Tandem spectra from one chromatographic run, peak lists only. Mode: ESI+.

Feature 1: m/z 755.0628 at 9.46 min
INTENSE: 117.0935 / 157.1078 / 186.1291 / 389.2605 / 447.3052 / 505.3483 / 563.3885 / 621.4383 / 679.4774 / 737.5183 / 751.5314 / 751.8398 / 752.1746 / 752.5132 / 753.4943 / 753.5541 | MODERATE: 157.1255 / 175.1389 / 233.1824 / 313.2068 / 331.2202 / 457.3285

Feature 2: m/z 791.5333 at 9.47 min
INTENSE: 757.5379 / 758.0412 | MODERATE: 758.5403 / 759.0424 | FAINT: 365.1472 / 756.5317 / 757.0257 / 757.9635 / 759.5461 / 787.5621 / 788.0641 / 788.5605 / 789.5712

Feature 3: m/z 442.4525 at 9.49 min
INTENSE: 442.4515 | FAINT: 72.0831 / 315.1078 / 389.1823

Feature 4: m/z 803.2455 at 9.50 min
INTENSE: 803.2421 | FAINT: 117.0934 / 226.9525 / 438.2992 / 447.3075 / 467.3224 / 496.3386 / 501.3566 / 502.2695 / 525.3640 / 736.5533 / 737.5364 / 795.5708 / 799.6086 / 800.2072 / 800.5332 / 800.6078 / 800.8688 / 801.0434 / 801.1146 / 801.2202 / 801.5542

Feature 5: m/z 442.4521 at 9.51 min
INTENSE: 442.4527 | FAINT: 179.0761

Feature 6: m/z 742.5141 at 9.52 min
INTENSE: 742.5148 | FAINT: 117.0952 / 226.9559 / 389.2651 / 399.2156 / 467.8067 / 505.3498 / 563.3868 / 621.4360 / 679.4778 / 717.4896 / 717.8359 / 719.5041 / 720.0168 / 725.5219 / 725.8554 / 738.5313 / 739.1519 / 739.5116 / 739.5883 / 740.5007 / 740.5919

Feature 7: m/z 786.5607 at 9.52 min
INTENSE: 786.5602 | FAINT: 99.0835 / 117.0972 / 157.1262 / 184.0782 / 186.1284 / 226.9612 / 365.1434 / 447.2986 / 466.8753 / 505.3530 / 717.5185 / 756.5190 / 757.5285 / 758.0371 / 758.5419 / 761.8777 / 783.6131 / 783.8840 / 784.2224 / 784.5683 / 784.6212

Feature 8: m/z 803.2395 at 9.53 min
INTENSE: 803.2422 | FAINT: 87.0472 / 371.2477 / 389.2640 / 409.2728 / 438.2976 / 447.3074 / 467.3231 / 496.3441 / 502.2713 / 505.3462 / 554.3878 / 554.8956 / 563.3866 / 621.4359 / 737.5433 / 799.6013 / 800.0703 / 800.5405 / 800.8696 / 801.2046 / 801.5665

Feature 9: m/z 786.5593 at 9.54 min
INTENSE: 786.5607 | FAINT: 117.0946 / 175.1381 / 184.0767 / 186.1291 / 233.1825 / 365.1456 / 389.2590 / 447.3041 / 505.3470 / 563.3832 / 717.5255 / 718.5228 / 737.5279 / 757.5407 / 783.6155 / 783.9014 / 784.6182

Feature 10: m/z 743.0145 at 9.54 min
INTENSE: 743.0146 | FAINT: 226.9552 / 265.9685 / 337.1172 / 389.2604 / 447.3049 / 677.4559 / 714.7804 / 717.4797 / 717.8131 / 719.5158 / 720.0211 / 720.5024 / 725.5154 / 725.8494 / 726.1867 / 739.4728 / 739.5295 / 739.5867 / 740.5070 / 740.5870 / 741.4993

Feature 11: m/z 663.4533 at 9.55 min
INTENSE: 661.4698 / 663.4570 | FAINT: 320.8722 / 337.1168 / 660.9487 / 661.9054

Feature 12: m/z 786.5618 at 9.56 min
INTENSE: 786.5616 | FAINT: 117.0941 / 175.1372 / 365.1481 / 389.2646 / 447.3073 / 563.3909 / 621.4330 / 717.5186 / 718.5267 / 783.6108

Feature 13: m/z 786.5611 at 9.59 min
INTENSE: 786.5612 | FAINT: 117.0940 / 389.2607 / 447.3055 / 505.3472 / 563.3891 / 679.4764 / 717.5204

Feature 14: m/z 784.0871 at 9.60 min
INTENSE: 389.2614 / 505.3462 / 563.3920 / 717.5238 / 780.8609 / 781.1928 | MODERATE: 117.0942 / 157.1071 / 157.1258 / 175.1384 / 186.1301 / 233.1803 / 331.2170 / 365.1445 / 447.3034 / 564.3918 / 621.4349 / 679.4728 / 718.5212 / 737.5195 / 780.5146 / 781.5338

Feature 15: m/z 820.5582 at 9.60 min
INTENSE: 786.5623 / 787.0637 / 787.5629 | MODERATE: 788.0670 | FAINT: 788.5698 / 802.9092 / 803.2430

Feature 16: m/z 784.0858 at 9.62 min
INTENSE: 117.0949 / 175.1386 / 389.2622 / 447.3041 / 505.3470 / 563.3922 / 621.4355 / 679.4761 / 717.5232 / 737.5199 / 780.8602 / 781.2039 / 781.5358 | MODERATE: 157.1079 / 233.1799 / 365.1482 / 390.2666 / 622.4350 / 680.4844 / 718.5240 / 780.5195 / 782.5416

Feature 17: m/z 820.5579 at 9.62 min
INTENSE: 786.5609 / 787.0635 | MODERATE: 787.5661 / 788.0667 | FAINT: 785.5417 / 788.5684 / 803.2427

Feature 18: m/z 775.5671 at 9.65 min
INTENSE: 772.0375 / 772.5388 | MODERATE: 117.0941 / 175.1356 / 389.2619 / 447.3033 / 505.3445 / 563.3911 / 621.4337 / 622.4372 / 679.4789 / 771.5355 / 773.0390 / 773.1774 / 773.5108 / 773.5601 | FAINT: 99.0832 / 115.0795 / 157.1073 / 233.1828 / 331.2197 / 737.5278

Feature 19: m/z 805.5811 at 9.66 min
INTENSE: 802.9089 / 803.2434 / 803.5781 | MODERATE: 803.9133 | FAINT: 389.2596

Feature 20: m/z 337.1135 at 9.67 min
INTENSE: 337.1136 | MODERATE: 335.1890

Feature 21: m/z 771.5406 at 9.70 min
INTENSE: 771.5363 | FAINT: 115.0785 / 117.0966 / 158.9704 / 175.1376 / 226.9578 / 337.1180 / 362.9362 / 389.2556 / 505.3389 / 563.3915 / 679.4838 / 725.5079 / 725.8391 / 726.1878 / 751.8509 / 768.1677 / 768.5125 / 768.5652 / 768.8805 / 769.4489 / 769.5468

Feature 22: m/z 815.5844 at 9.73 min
INTENSE: 815.5807 | FAINT: 157.1287 / 175.1344 / 184.0792 / 186.1304 / 215.1498 / 233.1790 / 389.2621 / 505.3452 / 563.3874 / 677.4933 / 679.4785 / 737.5209 / 785.5504 / 786.5589 / 787.0596 / 795.5601 / 812.5303 / 812.5776 / 812.8799 / 813.5043 / 813.5627

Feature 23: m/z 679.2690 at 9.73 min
INTENSE: 365.1452 | MODERATE: 337.1141 / 366.1482 / 677.4482 | FAINT: 338.1151

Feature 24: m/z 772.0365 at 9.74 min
INTENSE: 772.0383 | MODERATE: 226.9560 | FAINT: 158.9675 / 337.1149 / 362.9359 / 414.3137 / 430.9270 / 725.5199 / 725.8577 / 726.1826 / 748.5339 / 749.0204 / 751.5224 / 751.8500 / 752.1868 / 768.5206 / 768.8437 / 769.1988 / 769.5546 / 770.0233 / 770.1756 / 770.5209

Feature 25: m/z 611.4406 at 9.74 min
INTENSE: 611.4396 | MODERATE: 226.9571 | FAINT: 158.9702 / 216.9341 / 607.9304 / 608.1801 / 608.4294 / 608.4980 / 608.6725 / 609.3262 / 609.4273 / 609.4832

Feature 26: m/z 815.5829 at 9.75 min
INTENSE: 815.5818 | FAINT: 117.0930 / 233.1817 / 389.2593 / 447.3008 / 505.3478 / 563.3898 / 621.4310 / 679.4742 / 737.5175 / 786.5615 / 795.5665

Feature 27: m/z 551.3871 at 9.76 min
INTENSE: 551.3865 | FAINT: 337.1147 / 338.1208 / 549.4143

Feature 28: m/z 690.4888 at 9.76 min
INTENSE: 690.4853 | MODERATE: 226.9586 / 552.5437 / 625.4337 | FAINT: 158.9679 / 216.9322 / 352.8170 / 459.8803 / 508.5277 / 553.5502 / 623.4188 / 625.3793 / 626.4318 / 639.1758 / 644.4619 / 669.1313 / 686.7151 / 687.4811 / 687.5648 / 687.7889 / 688.4758 / 688.5703

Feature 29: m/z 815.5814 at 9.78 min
INTENSE: 815.5820 | FAINT: 186.1294 / 337.1137 / 447.3026 / 505.3464 / 563.3876 / 621.4307 / 679.4711 / 737.5220

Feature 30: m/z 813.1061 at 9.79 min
INTENSE: 175.1384 / 186.1286 / 337.1149 / 389.2596 / 447.3058 / 505.3460 / 563.3896 / 621.4286 / 679.4778 / 737.5222 | MODERATE: 117.0942 / 157.1102 / 215.1507 / 226.9575 / 233.1804 / 357.2862 / 506.3475 / 564.3969 / 622.4279 / 680.4830 / 795.5697 / 796.5615

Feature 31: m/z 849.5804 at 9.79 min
INTENSE: 815.5818 / 816.0847 / 816.5862 | MODERATE: 817.0880 | FAINT: 814.5704 / 817.5917

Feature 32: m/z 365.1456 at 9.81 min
INTENSE: 365.1452 | MODERATE: 90.9785 / 158.9686 | FAINT: 105.0365 / 161.0208 / 184.8913 / 226.9586 / 243.1037 / 363.2270

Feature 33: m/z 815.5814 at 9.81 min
INTENSE: 815.5814 | FAINT: 337.1156 / 389.2597 / 447.3021 / 505.3486 / 563.3920 / 621.4306 / 679.4732

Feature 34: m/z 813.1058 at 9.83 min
INTENSE: 117.0938 / 175.1378 / 186.1293 / 337.1140 / 357.2871 / 389.2621 / 447.3044 / 505.3467 / 563.3916 / 621.4326 / 679.4754 / 737.5176 | MODERATE: 157.1077 / 215.1516 / 233.1804 / 358.2917 / 359.3034 / 506.3501 / 622.4367 / 680.4832 / 738.5267 / 795.5609

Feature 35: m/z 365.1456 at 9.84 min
INTENSE: 90.9788 / 365.1457 | MODERATE: 158.9682 / 226.9589 | FAINT: 161.0240 / 184.8945 / 363.2553

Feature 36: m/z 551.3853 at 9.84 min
INTENSE: 551.3855 | FAINT: 142.9432 / 337.1141 / 338.1167 / 389.2539 / 447.2999 / 505.3479 / 549.3851

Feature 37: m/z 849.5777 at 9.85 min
INTENSE: 815.5818 / 816.0844 | MODERATE: 816.5858 / 817.0898 | FAINT: 337.1146 / 814.5731 / 815.0757 / 817.5902

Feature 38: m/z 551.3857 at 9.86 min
INTENSE: 551.3847 | FAINT: 142.9420 / 240.9257 / 331.2118 / 337.1034 / 409.2698 / 435.2684 / 447.3035 / 505.3444 / 548.4291 / 549.4251

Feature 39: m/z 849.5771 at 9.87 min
INTENSE: 815.5832 / 816.0845 / 816.5879 | MODERATE: 817.0869 | FAINT: 337.1152 / 814.5708 / 815.0718 / 817.5883

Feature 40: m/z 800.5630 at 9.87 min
INTENSE: 800.5569 | FAINT: 115.0780 / 117.0939 / 157.1273 / 186.1311 / 215.1513 / 226.9570 / 313.2044 / 389.2589 / 447.3052 / 467.3192 / 496.3401 / 505.3472 / 525.3651 / 563.3926 / 621.4319 / 679.4739 / 737.5242 / 795.5612 / 796.5694 / 797.5105 / 797.5704

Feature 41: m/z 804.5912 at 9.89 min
INTENSE: 801.0597 / 802.9081 | MODERATE: 800.5564 / 801.5604 | FAINT: 117.0931 / 802.0641 / 802.5609 / 804.5839

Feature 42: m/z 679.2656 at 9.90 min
INTENSE: 365.1454 | MODERATE: 337.1132 / 366.1482 | FAINT: 226.9577 / 338.1172 / 357.2906 / 676.4662 / 677.4642

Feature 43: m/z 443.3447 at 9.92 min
INTENSE: 443.3455 | FAINT: 83.0897 / 179.0718 / 333.1158 / 441.3290

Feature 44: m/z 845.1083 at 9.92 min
INTENSE: 845.1047 | MODERATE: 815.5805 / 816.0877 | FAINT: 186.1285 / 226.9598 / 337.1120 / 389.2649 / 505.3434 / 795.5687 / 796.5834 / 803.2440 / 814.5720 / 815.0891 / 816.5871 / 841.2165 / 841.5522 / 841.5995 / 841.9368 / 842.2698 / 842.6006 / 842.9343 / 843.5923

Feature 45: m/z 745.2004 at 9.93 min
INTENSE: 745.2002 | MODERATE: 725.5123 / 725.8505 / 741.5109 / 741.8451 / 742.1832 | FAINT: 226.9582 / 265.9670 / 380.2479 / 679.5055 / 724.4848 / 726.1914 / 726.5181 / 737.5162 / 741.6041 / 742.5214 / 742.5978 / 743.0255 / 743.1602 / 743.4288 / 743.5233 / 743.6130

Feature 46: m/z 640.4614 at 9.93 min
INTENSE: 640.4603 | FAINT: 90.9771 / 129.9918 / 161.0226 / 164.9235 / 226.9575 / 240.9202 / 337.1121 / 362.8661 / 365.1481 / 637.1924 / 637.4644 / 637.7079 / 637.9581 / 638.0873 / 638.4276 / 638.7627 / 638.7975

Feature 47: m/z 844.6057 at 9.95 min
INTENSE: 844.6040 | FAINT: 117.0942 / 157.1264 / 389.2632 / 447.3049 / 505.3515 / 563.3917 / 621.4326 / 679.4731 / 737.5187 / 795.5771 / 803.5749 / 815.5782 / 816.0856 / 816.5835 / 841.2141 / 841.6043 / 841.8692 / 841.9347 / 842.2706 / 842.6053 / 842.9318

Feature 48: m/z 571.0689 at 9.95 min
INTENSE: 571.0679 | FAINT: 158.9693 / 162.0540 / 164.9243 / 226.9579 / 228.9612 / 322.8712 / 337.1111 / 362.8678 / 365.1436 / 390.8617 / 569.3274

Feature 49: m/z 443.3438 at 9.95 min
INTENSE: 443.3450 | FAINT: 315.1083 / 389.1835 / 441.3280

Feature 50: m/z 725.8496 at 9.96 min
INTENSE: 725.8520 | FAINT: 216.9255 / 226.9556 / 252.8853 / 320.8704 / 337.1076 / 351.2311 / 389.2681 / 703.1593 / 712.7332 / 722.1571 / 722.5069 / 722.5574 / 722.9888 / 723.1656 / 723.2387 / 723.5020 / 723.5587 / 723.7457 / 723.9937 / 724.0931 / 724.1549

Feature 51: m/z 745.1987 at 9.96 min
INTENSE: 745.1992 | MODERATE: 741.8472 / 742.1823 | FAINT: 129.9906 / 226.9579 / 262.2623 / 263.2674 / 265.9706 / 438.3012 / 583.9291 / 725.5190 / 725.8542 / 726.1837 / 726.5255 / 727.1674 / 741.5052 / 741.6027 / 742.5132 / 742.5991 / 742.8517 / 743.0438 / 743.5266

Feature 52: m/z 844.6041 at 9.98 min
INTENSE: 844.6032 | FAINT: 389.2620 / 447.3083 / 505.3430 / 563.3925 / 621.4328 / 679.4734 / 841.6020 / 841.9438 / 842.2728 / 842.6129

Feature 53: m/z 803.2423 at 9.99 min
INTENSE: 803.2427 | FAINT: 117.0945 / 148.0073 / 226.9571 / 313.2127 / 380.2599 / 409.2796 / 438.3020 / 438.7965 / 447.3040 / 467.3252 / 487.2706 / 496.3492 / 525.3664 / 554.3872 / 795.5667 / 799.5446 / 800.2115 / 800.5581 / 800.8729 / 801.0620 / 801.5582

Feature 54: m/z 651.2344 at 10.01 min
INTENSE: 337.1129 | MODERATE: 338.1163 | FAINT: 648.7828 / 649.1162 / 649.4545

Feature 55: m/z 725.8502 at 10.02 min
INTENSE: 725.8501 | FAINT: 117.0940 / 216.9301 / 226.9544 / 409.2828 / 722.1632 / 722.4990 / 722.9924 / 723.1641 / 723.2365 / 723.4845 / 723.5704 / 723.8168 / 724.0027 / 724.1506 / 724.3222

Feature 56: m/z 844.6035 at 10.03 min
INTENSE: 844.6031 | FAINT: 117.0936 / 447.3008 / 505.3454 / 563.3897 / 621.4338 / 679.4752

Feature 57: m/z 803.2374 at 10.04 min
INTENSE: 803.2422 | FAINT: 158.9651 / 175.1379 / 226.9580 / 409.2831 / 438.7966 / 467.3250 / 467.8282 / 496.3415 / 525.8680 / 554.3880 / 583.4053 / 583.9155 / 612.4318 / 679.4880 / 745.2095 / 756.5188 / 800.5497 / 800.8831 / 801.0619 / 801.5221 / 801.5645

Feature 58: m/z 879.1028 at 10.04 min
INTENSE: 844.6030 / 845.1042 | MODERATE: 845.6061 / 846.1058 | FAINT: 843.5920 / 844.0990 / 846.6099

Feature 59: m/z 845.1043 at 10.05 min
INTENSE: 845.1044 | FAINT: 563.3872 / 621.4330 / 843.5943

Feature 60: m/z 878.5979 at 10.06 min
INTENSE: 844.6021 / 845.1035 / 845.6068 | MODERATE: 846.1064 | FAINT: 843.5948 / 844.0986 / 846.6161

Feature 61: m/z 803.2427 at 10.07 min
INTENSE: 803.2408 | FAINT: 158.9684 / 226.9577 / 256.9674 / 389.2666 / 409.2740 / 438.3019 / 447.3062 / 467.3239 / 467.8292 / 525.3646 / 583.3985 / 612.4374 / 613.4313 / 621.4290 / 745.8785 / 795.5560 / 799.5399 / 800.2094 / 800.5488 / 801.0615 / 801.5709

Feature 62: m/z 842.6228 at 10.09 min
INTENSE: 175.1368 / 226.9579 / 389.2629 / 447.3052 / 505.3470 / 563.3871 / 621.4329 / 679.4766 / 737.5197 / 839.5819 | MODERATE: 99.0827 / 115.0764 / 117.0950 / 157.1071 / 215.1518 / 313.2039 / 331.2227 / 362.9376 / 738.5249 / 795.5602 / 839.2280 / 840.5891

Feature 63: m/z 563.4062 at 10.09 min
INTENSE: 158.9697 / 226.9573 | MODERATE: 90.9785 / 389.2639 / 561.4003 | FAINT: 175.1378 / 313.2068 / 351.7419 / 362.9331 / 380.7560 / 409.2761 / 429.3416 / 438.7987 / 447.3032 / 467.3213 / 505.3402 / 545.3718 / 560.5359 / 560.7142 / 561.0539 / 561.3533 / 561.5621

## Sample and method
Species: Homo sapiens
Acquired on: impact
Material: Stool
Method: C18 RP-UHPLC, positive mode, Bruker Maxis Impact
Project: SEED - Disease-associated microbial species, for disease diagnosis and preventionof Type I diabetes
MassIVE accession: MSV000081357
